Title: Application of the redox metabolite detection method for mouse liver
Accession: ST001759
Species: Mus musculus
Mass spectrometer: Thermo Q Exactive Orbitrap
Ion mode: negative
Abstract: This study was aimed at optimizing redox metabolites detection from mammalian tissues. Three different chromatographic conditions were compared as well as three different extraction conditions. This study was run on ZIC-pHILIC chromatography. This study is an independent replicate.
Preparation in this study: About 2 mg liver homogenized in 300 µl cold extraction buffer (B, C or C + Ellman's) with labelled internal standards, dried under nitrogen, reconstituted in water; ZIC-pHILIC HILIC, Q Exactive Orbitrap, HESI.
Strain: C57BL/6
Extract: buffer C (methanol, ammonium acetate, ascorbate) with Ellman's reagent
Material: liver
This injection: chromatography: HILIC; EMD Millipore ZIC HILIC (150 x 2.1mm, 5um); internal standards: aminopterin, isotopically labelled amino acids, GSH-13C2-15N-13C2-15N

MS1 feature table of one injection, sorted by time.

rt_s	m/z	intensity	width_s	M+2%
256	395.170	9.4e4	6	-
256	244.008	8.0e4	6	-
256	278.984	7.7e4	7	-
257	394.931	4.5e5	6	-
257	117.019	2.7e5	24	-
257	506.949	2.5e5	12	-
257	167.005	2.3e5	12	-
257	267.233	1.5e5	5	-
257	432.921	1.3e5	6	-
257	689.156	9.6e4	21	-
258	256.237	4.7e5	84	-
258	115.076	4.3e5	109	-
258	584.978	3.2e5	12	-
258	814.922	1.6e5	21	-
258	417.951	1.4e5	8	-
258	254.221	1.4e5	3	-
258	205.974	1.2e5	7	-
258	395.175	8.5e4	6	-
258	257.935	8.3e4	4	-
260	279.233	4.2e5	70	-
260	93.035	2.0e5	68	-
260	80.965	1.5e5	79	-
260	138.992	1.3e5	6	-
260	158.127	1.2e5	229	-
260	307.004	9.7e4	6	-
260	395.055	9.3e4	7	-
260	242.221	9.2e4	10	-
260	258.028	8.5e4	8	-
260	662.126	7.9e4	6	-
260	239.060	6.4e4	5	-
260	345.087	4.2e4	7	-
261	257.963	1.9e5	12	-
261	818.559	1.9e5	19	-
261	200.174	1.4e5	6	-
261	707.145	1.1e5	10	-
261	372.957	1.1e5	14	-
261	227.071	8.9e4	3	-
261	394.908	8.0e4	10	-
261	461.982	4.1e4	6	-
263	233.155	1.9e5	6	-
263	107.036	1.1e5	15	-
263	309.174	8.7e4	7	-
263	259.970	7.6e4	15	-
263	130.931	7.5e4	7	-
263	418.942	6.8e4	9	-
263	163.062	6.2e4	6	-
263	394.758	5.6e4	6	-
264	311.169	4.9e5	148	-
264	121.030	4.2e5	38	-
264	237.125	1.7e5	34	-
264	131.036	1.2e5	19	-
264	264.161	1.2e5	27	-
266	282.252	3.4e5	97	-
266	254.698	1.8e5	4	-
266	820.574	1.5e5	12	-
266	258.093	6.9e4	15	-
266	350.964	5.3e4	3	-
266	266.151	5.2e4	4	-
266	335.017	5.1e4	4	-
266	270.252	5.1e4	7	-
266	278.984	3.4e4	10	-
267	139.938	1.6e5	50	-
267	129.056	1.2e5	33	-
267	828.897	9.5e4	15	-
267	418.942	6.4e4	3	-
267	495.893	5.5e4	6	-
269	95.980	2.3e5	25	-
269	99.009	9.2e4	6	-
270	394.923	4.8e4	7	-
270	137.036	1.2e5	24	-
270	179.989	1.1e5	93	-
270	123.056	7.4e4	10	-
270	155.108	6.7e4	13	-
270	250.145	5.8e4	7	-
270	394.876	4.6e4	4	-
270	305.979	3.6e4	6	-
272	553.004	9.4e4	13	-
272	320.007	8.1e4	4	-
272	123.902	7.9e4	10	-
272	117.056	7.6e4	6	-
272	182.007	6.3e4	18	-
272	224.083	4.8e4	9	-
272	331.000	4.4e4	10	-
272	141.092	4.2e4	9	-
272	87.996	3.9e4	9	-
272	258.026	3.7e4	4	-
273	95.014	1.3e5	18	-
273	205.160	1.2e5	93	-
273	201.002	9.6e4	9	-
273	167.005	8.4e4	9	-
273	231.012	7.3e4	4	-
273	228.024	6.3e4	4	-
273	88.040	6.2e4	10	-
273	363.016	6.0e4	4	-
273	261.989	5.2e4	7	-
273	257.240	5.0e4	6	-
273	249.098	4.3e4	6	-
275	129.019	4.0e5	48	-
275	76.970	3.1e5	80	-
275	196.040	2.5e5	27	-
275	246.018	1.6e5	20	-
275	130.051	1.3e5	24	-
275	365.992	9.5e4	22	-
275	256.974	7.5e4	12	-
275	819.562	7.1e4	10	-
275	499.972	6.3e4	22	-
275	283.256	4.7e4	12	-
275	353.201	4.5e4	4	-
275	663.121	3.6e4	4	-
276	199.018	4.5e5	25	-
276	270.042	2.2e5	22	-
276	277.018	1.6e5	6	-
276	214.009	1.2e5	25	-
276	123.009	1.2e5	25	-
276	431.588	5.8e4	13	-
276	161.036	5.1e4	7	-
276	425.125	4.9e4	13	-
276	394.752	4.8e4	9	-
276	258.007	4.6e4	6	-
276	234.969	3.9e4	10	-
276	223.134	3.2e4	4	-
278	530.018	2.3e5	16	-
278	185.155	1.2e5	264	-
278	415.100	1.1e5	15	-
278	249.149	9.8e4	13	-
278	187.022	8.3e4	19	-
278	211.010	7.4e4	16	-
278	173.007	7.0e4	15	-
278	149.097	5.6e4	7	-
279	629.150	6.3e4	18	-
279	395.941	3.7e4	12	-
279	277.009	4.9e5	23	-
279	170.020	3.8e5	24	-
279	96.978	1.5e5	73	-
279	200.010	1.5e5	21	-
279	107.025	1.1e5	34	-
279	154.981	9.9e4	15	-
279	154.087	9.7e4	28	-
279	90.971	9.0e4	10	-
279	122.001	8.8e4	21	-
279	116.960	8.1e4	16	-
279	171.066	7.7e4	15	-
279	84.331	7.5e4	28	-
279	394.757	5.9e4	6	-
279	344.035	5.9e4	3	-
279	335.017	5.7e4	7	-
279	424.967	5.6e4	9	-
279	251.079	5.1e4	7	-
279	106.041	4.7e4	6	-
279	367.358	4.0e4	10	-
279	298.156	3.9e4	4	-
279	305.979	3.2e4	3	-
281	139.989	3.7e5	6	-
281	126.986	3.6e5	22	-
281	269.249	2.1e5	69	-
281	384.975	1.9e5	26	-
281	780.952	1.9e5	18	-
281	199.022	1.2e5	19	-
281	271.035	9.7e4	12	-
281	84.332	8.7e4	19	-
281	246.024	8.3e4	19	-
281	280.236	7.7e4	44	-
281	127.040	6.3e4	19	-
281	735.176	6.1e4	7	-
281	122.036	5.3e4	7	-
281	462.919	4.8e4	13	-
281	556.327	4.0e4	18	-
281	586.984	4.0e4	21	-
281	657.181	3.6e4	10	-
281	297.280	3.3e4	4	-
282	689.188	3.5e4	25	-
282	414.096	4.0e5	26	-
282	319.003	4.0e5	19	-
282	217.020	3.7e5	27	-
282	257.963	1.1e5	4	-
282	197.032	1.1e5	31	-
282	316.040	1.0e5	20	-
282	278.012	9.8e4	12	-
282	563.987	9.4e4	18	-
282	137.967	8.0e4	7	-
282	247.011	7.7e4	6	-
282	531.021	6.4e4	13	-
282	172.958	6.0e4	6	-
284	140.982	2.4e5	18	-
284	112.052	1.2e5	15	-
284	256.974	9.2e4	3	-
284	161.036	5.4e4	7	-
284	244.007	3.6e4	4	-
285	394.915	3.1e4	6	-
285	416.093	1.2e5	23	-
285	312.172	1.1e5	15	-
285	182.054	7.2e4	9	-
285	210.002	5.3e4	6	-
285	155.108	4.4e4	10	-
285	170.028	4.2e4	7	-
287	185.969	8.9e4	22	-
287	130.931	8.2e4	31	-
287	84.009	7.7e4	51	-
287	196.029	6.4e4	10	-
287	163.062	5.7e4	9	-
